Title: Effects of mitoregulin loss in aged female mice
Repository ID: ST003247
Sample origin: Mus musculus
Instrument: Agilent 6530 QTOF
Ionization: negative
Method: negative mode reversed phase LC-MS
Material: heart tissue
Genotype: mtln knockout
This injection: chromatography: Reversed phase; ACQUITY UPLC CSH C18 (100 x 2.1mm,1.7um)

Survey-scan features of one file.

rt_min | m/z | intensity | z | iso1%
7.98 | 1576.1 | 6.5e3 | 1 | 106
7.98 | 690.5 | 1.0e3 | 1 | 46
7.98 | 1641.2 | 8.1e2 | 1 | 56
7.99 | 862.6 | 6.3e3 | 1 | 46
7.99 | 838.6 | 5.5e2 | - | -
8.00 | 830.6 | 3.1e5 | 1 | 46
8.00 | 748.5 | 7.6e3 | 1 | 50
8.00 | 1616.2 | 2.6e3 | 1 | 98
8.02 | 898.6 | 6.5e2 | 1 | 55
8.05 | 716.5 | 1.0e4 | 1 | 38
8.05 | 608.5 | 3.5e3 | 1 | 44
8.06 | 892.6 | 1.4e4 | 1 | 50
8.06 | 585.3 | 1.1e3 | 1 | 53
8.06 | 689.5 | 1.0e3 | - | -
8.09 | 1552.1 | 1.6e3 | 1 | 92
8.09 | 736.5 | 1.5e3 | 1 | 47
8.09 | 801.6 | 1.0e3 | - | -
8.10 | 1558.1 | 1.0e3 | 1 | 97
8.11 | 789.6 | 4.4e3 | - | -
8.12 | 766.5 | 5.3e5 | 1 | 46
8.12 | 1534.1 | 9.7e3 | 1 | 95
8.12 | 691.3 | 6.7e3 | 1 | 53
8.12 | 762.5 | 3.2e3 | 1 | 46
8.12 | 834.6 | 1.2e3 | 1 | 52
8.13 | 1560.1 | 1.7e3 | 1 | 70
8.15 | 792.6 | 3.4e4 | 1 | 39
8.15 | 864.6 | 1.6e3 | 1 | 61
8.17 | 906.6 | 1.8e3 | 1 | 56
8.18 | 581.5 | 8.5e4 | 1 | 32
8.19 | 818.6 | 3.3e3 | 1 | 47
8.20 | 880.6 | 2.9e4 | 1 | 44
8.20 | 788.6 | 3.7e3 | - | -
8.20 | 649.5 | 2.1e3 | 1 | 41
8.20 | 1303.1 | 1.2e3 | 1 | 85
8.22 | 571.5 | 5.9e3 | 1 | 36
8.22 | 689.5 | 2.2e3 | 1 | 55
8.22 | 573.5 | 2.2e3 | 1 | 31
8.23 | 663.4 | 1.2e5 | 1 | 30
8.23 | 598.5 | 2.2e4 | 1 | 32
8.23 | 126.9 | 5.8e3 | - | -
8.23 | 1279.1 | 1.2e3 | 1 | 73
8.24 | 856.6 | 2.2e4 | 1 | 44
8.24 | 1311.1 | 3.3e3 | 1 | 91
8.24 | 764.6 | 2.1e3 | 1 | 47
8.24 | 815.6 | 2.1e3 | 1 | 47
8.25 | 838.6 | 1.5e3 | 1 | 51
8.25 | 1610.1 | 7.4e2 | 1 | 78
8.25 | 1542.1 | 6.1e2 | 1 | 106
8.25 | 1213.6 | 5.8e2 | 1 | 76
8.26 | 742.5 | 8.5e4 | 1 | 37
8.26 | 1586.1 | 7.3e2 | 1 | 88
8.28 | 1518.1 | 3.1e3 | 1 | 97
8.28 | 902.5 | 7.0e2 | 1 | 56
8.29 | 774.5 | 6.6e5 | 1 | 49
8.29 | 1550.1 | 1.3e4 | 1 | 97
8.29 | 842.5 | 1.2e3 | 1 | 52
8.29 | 1235.8 | 6.4e2 | 1 | 68
8.29 | 1566.1 | 5.7e2 | 1 | 77
8.30 | 800.6 | 6.6e3 | 1 | 48
8.30 | 750.5 | 6.4e3 | 1 | 44
8.30 | 1580.1 | 8.7e2 | 1 | 96
8.31 | 804.6 | 1.8e4 | 1 | 44
8.31 | 868.6 | 4.6e3 | 1 | 50
8.34 | 894.6 | 7.1e2 | 1 | 51
8.37 | 596.5 | 1.4e3 | 1 | 42
8.37 | 678.4 | 8.0e2 | 1 | 46
8.38 | 710.5 | 6.5e2 | - | -
8.39 | 840.6 | 9.4e2 | 1 | 56
8.39 | 628.6 | 7.2e2 | 1 | 46
8.41 | 814.6 | 7.2e2 | - | -
8.42 | 674.5 | 1.2e3 | 1 | 50
8.44 | 844.6 | 2.6e3 | 1 | 47
8.45 | 792.6 | 6.7e4 | 1 | 40
8.45 | 860.5 | 5.4e2 | - | -
8.48 | 768.6 | 8.7e3 | 1 | 40
8.49 | 882.6 | 5.9e3 | 1 | 49
8.49 | 906.6 | 4.0e3 | 1 | 49
8.49 | 622.5 | 7.6e2 | 1 | 47
8.50 | 700.5 | 9.7e3 | 1 | 39
8.54 | 750.5 | 9.7e4 | 1 | 40
8.54 | 1509.2 | 6.2e2 | 1 | 99
8.55 | 803.6 | 8.6e4 | 1 | 42
8.55 | 780.6 | 4.0e3 | 1 | 45
8.56 | 301.2 | 7.2e4 | 1 | 20
8.56 | 776.6 | 5.3e4 | 1 | 39
8.56 | 347.2 | 2.1e4 | 1 | 23
8.57 | 806.6 | 3.9e4 | 1 | 40
8.58 | 765.4 | 6.1e2 | - | -
8.62 | 790.5 | 9.8e3 | 1 | 44
8.62 | 766.5 | 2.0e3 | - | -
8.62 | 894.6 | 6.2e2 | 1 | 51
8.64 | 900.6 | 9.3e2 | 1 | 54
8.65 | 832.6 | 2.0e5 | 1 | 45
8.65 | 753.6 | 1.6e3 | 1 | 28
8.65 | 1620.2 | 1.3e3 | 1 | 101
8.67 | 855.7 | 1.2e4 | 1 | 47
8.68 | 726.5 | 3.5e4 | 1 | 38
8.68 | 779.6 | 1.7e3 | - | -
8.68 | 756.6 | 8.4e2 | 1 | 41
8.68 | 595.5 | 6.3e2 | - | -
